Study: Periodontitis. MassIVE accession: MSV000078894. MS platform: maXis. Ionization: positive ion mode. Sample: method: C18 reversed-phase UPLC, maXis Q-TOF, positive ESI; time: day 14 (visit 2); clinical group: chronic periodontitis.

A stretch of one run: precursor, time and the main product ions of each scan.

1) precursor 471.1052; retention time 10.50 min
116.054	74
117.059	9
128.143	11
172.116	73
172.150	4
173.118	8
174.108	5
184.081	5
195.983	4
204.084	3
210.076	4
268.031	3
270.028	5
284.266	4
286.034	8
287.038	3
410.901	4
454.929	4
467.378	6
468.374	23
469.368	7
471.102	100

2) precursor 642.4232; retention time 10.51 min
172.116	13
347.237	4
471.105	4
472.096	3
473.092	5
479.288	3
520.792	4
626.158	4
639.402	3
639.459	3
639.949	4
640.441	5
642.423	100

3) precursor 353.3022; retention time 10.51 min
98.980	5
125.002	7
184.072	35
191.185	6
236.178	6
264.274	12
265.274	4
308.903	4
313.298	6
321.885	5
353.302	100

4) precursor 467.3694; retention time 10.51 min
116.054	10
128.144	5
172.113	16
173.115	5
286.035	6
315.718	10
324.731	6
465.338	5
467.371	100

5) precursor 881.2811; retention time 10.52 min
116.053	5
172.116	25
286.036	4
288.033	4
471.105	100
472.108	29
473.103	88
474.107	17
475.099	13

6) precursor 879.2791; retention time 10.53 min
116.054	4
172.116	21
286.035	4
471.106	100
472.109	24
473.104	72
474.107	14
475.099	6

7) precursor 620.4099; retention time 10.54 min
311.712	4
318.195	4
325.212	3
383.317	2
610.333	3
617.407	11
617.899	3
618.434	3
620.411	100

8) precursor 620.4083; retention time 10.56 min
115.086	4
157.017	1
315.706	1
323.166	1
336.270	1
347.306	2
357.311	2
365.316	3
366.321	1
367.757	1
371.853	1
390.362	2
449.258	1
467.299	1
503.256	2
515.238	1
617.413	2
617.450	2
617.921	2
618.106	1
618.438	2
620.409	100

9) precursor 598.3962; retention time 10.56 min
199.130	8
568.158	4
595.372	9
595.400	7
596.394	6
598.398	100

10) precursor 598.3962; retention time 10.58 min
264.262	1
339.281	1
342.357	1
371.274	2
435.362	1
479.290	1
595.400	3
595.841	1
595.899	2
596.416	1
596.466	1
598.397	100

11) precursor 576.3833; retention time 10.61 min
124.081	4
180.179	3
207.231	4
299.266	3
352.246	4
357.875	4
382.879	4
504.339	3
550.795	3
576.383	100

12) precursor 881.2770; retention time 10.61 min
116.052	9
128.144	4
172.116	17
184.071	5
269.027	5
286.032	12
286.996	4
287.054	5
288.031	4
313.294	4
471.107	100
472.107	22
473.101	97
474.106	13
475.095	16
476.101	6

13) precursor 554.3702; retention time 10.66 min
293.238	3
311.303	2
312.884	2
360.876	3
378.228	3
435.988	3
508.194	3
527.999	2
540.500	3
551.365	4
551.835	3
551.877	2
552.257	2
552.393	4
554.369	100

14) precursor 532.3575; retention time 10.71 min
362.264	5
371.769	5
395.732	6
465.225	5
489.312	5
521.352	4
529.355	6
529.404	4
529.888	4
530.388	9
532.359	100

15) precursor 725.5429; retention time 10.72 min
146.983	21
184.075	19
185.985	8
264.273	7
367.313	8
483.294	30
484.289	11
485.282	8
542.490	30
543.477	8
543.514	7
556.976	7
582.552	9
615.805	8
667.466	8
685.440	100
686.434	28
687.436	10
688.425	8
721.484	8
723.497	13
725.535	70

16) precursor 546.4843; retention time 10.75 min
342.675	7
499.991	7
544.410	11
546.483	100

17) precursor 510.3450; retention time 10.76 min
172.116	3
266.293	4
313.896	5
358.277	5
364.071	5
382.813	3
432.895	5
469.280	6
471.106	6
472.114	4
492.484	3
494.497	4
508.331	5
508.376	11
508.538	3
508.574	11
510.346	100

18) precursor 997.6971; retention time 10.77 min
329.270	8
547.480	5
997.699	100

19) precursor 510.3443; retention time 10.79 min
172.928	3
228.233	4
266.292	4
284.293	6
287.734	3
346.185	3
418.181	3
469.259	4
469.341	4
470.277	3
471.101	4
488.536	3
494.502	7
499.340	4
499.844	3
507.335	3
507.372	4
507.853	4
508.367	4
508.445	3
508.562	6
510.346	100

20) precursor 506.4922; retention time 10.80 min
264.264	56
360.740	87
469.374	61
500.387	87
504.377	100

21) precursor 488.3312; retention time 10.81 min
240.921	12
299.913	5
339.378	4
342.832	3
355.271	3
360.863	3
376.886	3
441.835	3
451.354	5
485.377	6
485.810	4
486.367	4
486.404	4
488.332	100

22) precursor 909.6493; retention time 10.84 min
319.225	7
546.496	6
547.485	6
579.765	8
897.510	8
909.650	100

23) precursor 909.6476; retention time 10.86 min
547.507	2
657.405	3
909.646	100

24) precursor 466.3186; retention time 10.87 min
313.266	7
463.357	8
466.319	100

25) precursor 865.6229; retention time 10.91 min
373.896	4
534.511	4
865.625	100

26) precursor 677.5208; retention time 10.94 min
123.117	7
184.073	6
211.204	5
253.218	15
254.222	5
266.284	8
270.240	5
270.273	4
284.294	12
285.296	5
308.294	15
326.304	41
502.503	4
518.496	9
519.508	5
520.507	15
521.514	5
536.503	100
537.503	50
538.517	92
539.523	32
677.521	32

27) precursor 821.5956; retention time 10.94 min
184.074	7
419.357	4
639.480	5
724.634	6
777.836	7
818.540	5
819.606	7
821.596	100

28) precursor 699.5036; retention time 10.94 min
120.967	6
125.002	5
146.003	4
184.073	100
306.279	10
307.293	7
339.297	6
340.292	5
348.290	11
386.236	6
404.277	6
558.493	14
559.500	9
560.495	23
576.512	7
656.456	4
658.465	8
659.479	5
699.505	44

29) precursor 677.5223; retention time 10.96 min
109.104	4
184.075	27
253.218	10
254.220	4
266.285	11
284.295	6
308.295	16
309.296	4
312.285	5
326.307	28
327.309	11
520.506	12
521.512	6
536.504	100
537.507	36
538.517	79
539.522	36
677.517	28

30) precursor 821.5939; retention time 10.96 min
184.076	2
313.281	2
419.361	2
560.840	4
776.696	2
817.673	3
818.582	3
818.635	3
819.563	2
819.623	3
821.594	100

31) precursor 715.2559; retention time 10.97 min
164.010	19
184.072	26
306.276	8
333.062	6
347.049	7
363.062	12
365.051	9
365.102	6
381.083	9
441.857	8
549.500	8
571.445	6
572.472	7
575.519	7
629.194	6
671.476	6
675.319	7
690.780	6
712.480	27
713.491	20
713.564	8
715.252	100

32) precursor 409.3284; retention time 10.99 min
185.143	5
301.143	6
359.650	6
368.650	4
407.320	5
409.328	100

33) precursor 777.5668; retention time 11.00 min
146.984	3
157.089	3
158.093	3
161.105	3
172.116	5
184.075	3
185.071	4
393.296	5
577.501	2
643.299	8
644.280	7
645.294	3
770.949	3
773.570	4
774.553	3
774.619	2
775.539	3
775.611	3
777.568	100

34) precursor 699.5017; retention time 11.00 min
120.963	6
164.012	6
184.073	100
306.280	24
307.273	6
326.303	6
339.292	10
348.287	15
538.535	8
558.485	17
559.485	8
560.503	11
561.505	13
576.488	7
578.500	7
578.538	6
643.293	10
656.457	14
658.469	11
659.304	6
697.521	12
699.501	27

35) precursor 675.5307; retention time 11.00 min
137.137	9
184.074	48
223.049	11
253.218	12
254.222	6
284.292	10
308.298	22
326.304	21
326.349	6
327.309	8
519.512	10
520.503	19
535.478	8
536.504	86
537.506	28
538.517	100
539.522	29
621.314	14
622.316	7
652.771	10
653.272	6
675.526	15

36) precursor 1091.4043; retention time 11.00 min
172.115	8
173.121	9
286.038	11
370.240	4
471.105	100
472.104	36
473.102	61
473.163	6
474.108	21
475.103	9
643.294	12
702.534	4
1087.673	9
1088.682	14

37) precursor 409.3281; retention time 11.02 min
109.101	5
180.960	5
191.145	5
216.903	7
268.188	7
301.136	7
339.134	6
348.141	9
357.154	5
359.652	6
371.267	6
396.002	4
406.346	6
406.823	7
407.060	7
407.316	8
409.327	100

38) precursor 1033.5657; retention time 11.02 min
413.266	80
414.269	24
415.267	6
643.292	100
644.294	43
645.299	11
1033.568	18

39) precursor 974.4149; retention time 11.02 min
643.292	100
644.296	44
645.294	8
663.296	5
683.233	10
684.225	7
685.230	14
974.412	6

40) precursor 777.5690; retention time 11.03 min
146.980	4
157.078	2
162.131	2
184.076	8
185.069	2
262.049	3
368.865	2
577.516	2
600.486	2
643.285	10
644.294	3
645.293	2
703.227	3
739.458	3
774.594	3
777.568	100

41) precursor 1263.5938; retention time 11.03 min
643.289	100
644.293	45
645.298	9
1263.593	36

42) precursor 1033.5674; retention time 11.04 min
301.140	7
409.322	4
413.265	83
414.269	26
415.271	5
431.279	4
643.289	100
644.293	59
645.289	15
1033.564	16

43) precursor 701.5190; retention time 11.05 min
164.009	5
184.073	100
185.080	9
307.275	6
326.297	6
348.290	22
349.292	9
360.322	34
361.325	29
364.260	6
558.476	7
559.484	5
560.496	21
561.502	11
578.519	11
579.529	10
639.455	6
657.488	5
658.478	14
698.525	5
699.503	26
701.518	74

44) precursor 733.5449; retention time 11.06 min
67.986	3
184.074	15
478.226	3
563.493	2
577.513	7
578.519	5
579.520	2
591.518	2
701.532	2
729.521	2
730.449	3
730.506	2
731.463	4
731.596	3
733.542	100

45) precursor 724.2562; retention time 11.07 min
184.074	5
241.190	4
242.196	5
343.025	5
493.176	5
580.566	7
581.553	5
627.171	7
629.169	5
666.484	5
667.199	13
668.218	5
669.202	8
683.231	100
683.319	7
684.235	29
685.232	47
685.431	9
686.232	20
687.241	4
721.473	6
724.255	33

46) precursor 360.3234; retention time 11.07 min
79.465	8
360.323	100

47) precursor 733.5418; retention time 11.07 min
149.135	2
184.073	14
185.075	3
453.234	3
577.521	9
578.528	5
579.545	7
591.543	3
686.441	2
730.557	2
731.494	5
731.564	5
733.545	100

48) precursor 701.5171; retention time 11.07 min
120.968	6
164.008	7
184.074	100
311.266	7
348.284	11
360.323	53
361.330	18
362.335	9
405.244	7
538.537	6
558.482	14
559.481	15
560.505	12
561.512	7
564.563	8
578.517	12
579.527	6
656.447	7
658.482	9
659.489	8
699.514	33
701.523	43

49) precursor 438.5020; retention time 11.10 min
372.118	6
422.441	7
438.500	100

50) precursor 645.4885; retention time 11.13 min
137.067	6
252.274	8
265.253	6
299.256	34
300.259	5
350.247	18
351.253	7
422.261	9
507.472	17
630.486	6
642.556	5
643.286	8
643.420	6
643.486	10
643.638	5
645.496	100

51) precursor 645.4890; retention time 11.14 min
98.985	3
129.989	3
219.173	3
264.263	3
268.263	5
299.257	11
300.266	4
350.245	9
422.265	3
471.110	4
506.484	2
507.470	8
508.476	2
544.816	3
643.290	2
643.439	3
643.530	5
645.491	100

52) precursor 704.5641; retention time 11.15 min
120.960	7
149.132	7
166.065	7
175.189	7
183.051	8
184.073	100
185.077	10
193.197	7
283.084	7
339.287	9
348.278	6
560.495	9
561.486	13
564.515	13
565.530	11
578.514	6
658.458	6
659.510	6
701.527	40
702.020	5
702.522	16
704.566	45

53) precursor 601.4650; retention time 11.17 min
359.159	7
387.644	7
601.464	100

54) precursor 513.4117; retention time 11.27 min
109.108	6
172.114	6
183.070	6
450.820	4
471.105	10
473.106	7
475.100	4
485.236	6
513.413	100

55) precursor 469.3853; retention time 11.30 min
116.052	11
128.146	1
172.117	23
173.126	2
208.076	1
241.212	1
286.028	2
349.334	2
366.744	2
467.513	3
469.388	100

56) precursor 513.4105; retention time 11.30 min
172.121	6
257.215	4
382.821	3
450.804	3
471.107	3
472.103	3
494.506	4
510.288	3
511.845	5
513.410	100

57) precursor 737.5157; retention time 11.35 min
120.965	6
144.957	9
157.863	7
164.007	6
167.981	6
184.072	21
185.991	25
198.982	5
265.245	6
469.281	10
483.285	8
511.292	8
561.490	8
588.788	7
592.505	5
592.580	5
654.696	7
733.469	10
734.551	10
735.496	20
735.593	9
737.517	100

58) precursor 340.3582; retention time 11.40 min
323.770	7
338.235	12
338.345	8
340.358	100

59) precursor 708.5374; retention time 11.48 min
135.124	5
137.141	5
166.927	5
176.005	5
184.071	10
185.074	6
203.053	5
306.278	7
324.222	5
420.710	5
546.482	12
547.528	5
550.513	6
565.501	6
566.502	5
572.497	7
590.516	7
705.498	5
705.539	7
706.443	6
706.523	7
708.534	100

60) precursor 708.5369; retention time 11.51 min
164.006	4
184.072	6
225.218	2
306.274	4
451.301	3
528.474	4
546.491	7
547.495	5
548.495	2
558.474	3
564.534	5
572.504	5
590.527	3
705.542	6
706.495	2
706.547	4
708.537	100

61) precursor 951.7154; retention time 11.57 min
221.156	20
319.223	28
321.241	52
337.270	16
441.281	16
655.500	30
657.511	100
658.505	49
708.542	13
737.538	24
781.542	22
881.493	15
884.609	84
885.615	64
886.629	17
887.596	30
906.594	16
931.668	17
948.628	22
949.720	60
951.718	74

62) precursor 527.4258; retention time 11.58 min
97.103	3
242.250	6
266.294	4
267.280	3
280.900	4
284.287	9
285.300	6
388.836	5
484.346	3
506.519	3
508.507	5
509.531	3
524.418	5
524.576	5
525.612	3
527.427	100

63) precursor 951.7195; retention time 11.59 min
222.922	30
321.233	37
337.286	22
413.255	28
588.880	32
641.511	22
657.509	100
667.454	20
842.673	23
884.631	21
885.624	30
886.567	24
887.572	30
888.618	36
948.666	25
949.689	47
951.722	69
